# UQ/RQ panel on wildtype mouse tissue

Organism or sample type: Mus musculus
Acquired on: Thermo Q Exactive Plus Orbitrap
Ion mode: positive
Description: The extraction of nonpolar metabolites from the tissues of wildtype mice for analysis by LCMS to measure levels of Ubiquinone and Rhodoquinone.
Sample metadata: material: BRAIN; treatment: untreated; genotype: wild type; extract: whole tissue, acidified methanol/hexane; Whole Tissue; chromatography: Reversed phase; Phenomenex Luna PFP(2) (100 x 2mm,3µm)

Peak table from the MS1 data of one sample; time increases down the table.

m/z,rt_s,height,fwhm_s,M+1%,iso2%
753.524,526,3.5e4,15,-,-
797.570,526,3.3e4,1,-,-
911.716,526,2.4e4,8,-,-
819.447,526,2.4e4,2,-,-
723.509,527,2.0e4,11,-,-
603.525,527,2.6e4,1,-,-
737.556,527,2.2e4,5,-,-
610.617,527,3.8e4,2,-,-
774.577,528,2.3e4,153,-,-
748.548,528,2.3e4,9,-,-
679.483,528,2.1e4,12,-,-
758.598,528,2.1e4,22,-,-
751.534,529,2.2e4,10,-,-
921.747,529,2.3e4,3,-,-
775.447,529,4.2e4,8,-,-
949.523,529,2.9e4,8,-,-
763.610,530,2.7e4,28,-,-
753.531,530,2.4e4,2,-,-
819.447,531,2.7e4,1,-,-
767.525,532,2.3e4,2,-,-
638.616,532,2.1e4,12,-,-
793.555,532,2.3e4,8,-,-
897.748,532,2.2e4,3,-,-
896.729,532,2.4e4,1,-,-
790.513,533,2.9e4,5,-,-
643.367,533,2.4e4,30,-,-
731.423,533,4.5e4,9,-,-
687.393,533,3.8e4,20,-,-
802.467,533,2.9e4,39,-,-
819.449,533,2.7e4,1,-,-
897.743,533,2.7e4,43,-,-
907.680,533,2.7e4,18,-,-
867.699,533,2.4e4,9,-,-
910.705,533,2.0e4,15,-,-
833.593,533,2.5e4,2,-,-
812.629,533,2.5e4,29,48,-
775.438,534,3.0e4,1,-,-
785.589,534,2.1e4,12,-,-
909.701,534,2.7e4,3,-,-
748.549,534,2.3e4,4,-,-
967.649,534,2.0e4,12,52,-
893.714,534,4.5e4,121,-,-
921.746,534,3.1e4,16,63,-
737.556,534,2.1e4,6,-,-
897.751,534,2.5e4,1,60,-
889.526,534,2.1e4,11,-,-
751.536,535,2.3e4,15,-,-
635.464,535,2.1e4,9,-,-
819.473,536,2.1e4,3,-,-
797.582,536,4.2e4,14,-,-
833.574,536,2.9e4,4,-,-
775.435,537,2.7e4,2,-,-
737.553,537,2.1e4,2,-,-
731.423,537,3.6e4,4,-,-
754.567,537,3.3e4,12,-,-
687.397,537,2.9e4,1,-,-
638.618,537,2.0e4,8,-,-
793.562,537,2.1e4,4,-,-
775.446,538,3.8e4,6,24,-
748.557,538,2.0e4,2,-,-
687.390,538,2.9e4,2,-,-
672.529,539,2.5e4,44,-,-
833.574,539,2.7e4,3,-,-
775.565,539,2.0e4,1,-,-
814.658,539,2.3e4,32,-,-
802.488,540,2.1e4,1,-,-
610.632,540,4.1e4,12,-,-
879.609,540,2.6e4,6,-,-
737.555,540,2.2e4,9,-,-
754.562,541,2.9e4,1,-,-
679.483,541,2.0e4,6,-,-
911.716,541,2.9e4,26,-,-
863.514,541,2.9e4,2,-,-
845.504,541,2.9e4,7,46,-
937.734,541,2.5e4,10,-,-
949.523,541,2.2e4,1,-,-
775.436,542,3.2e4,2,-,-
748.556,542,2.1e4,2,-,-
891.691,543,2.5e4,19,54,-
786.605,543,2.3e4,15,-,-
935.729,543,2.0e4,2,-,-
907.677,543,2.7e4,3,-,-
748.559,543,2.1e4,1,-,-
790.539,543,3.2e4,13,-,-
833.576,543,3.0e4,5,-,-
879.608,543,2.7e4,5,-,-
793.555,543,2.3e4,17,-,-
679.483,543,2.0e4,3,-,-
775.446,544,3.7e4,3,25,-
799.553,544,2.0e4,2,-,-
754.566,544,3.2e4,13,-,-
748.547,544,2.0e4,3,-,-
949.555,545,2.6e4,4,-,-
748.558,545,2.6e4,1,-,-
679.486,545,2.2e4,3,-,-
907.679,546,2.8e4,10,54,-
731.422,546,4.0e4,22,-,-
687.393,546,3.4e4,14,24,-
879.602,546,2.6e4,1,-,-
723.509,546,2.2e4,10,-,-
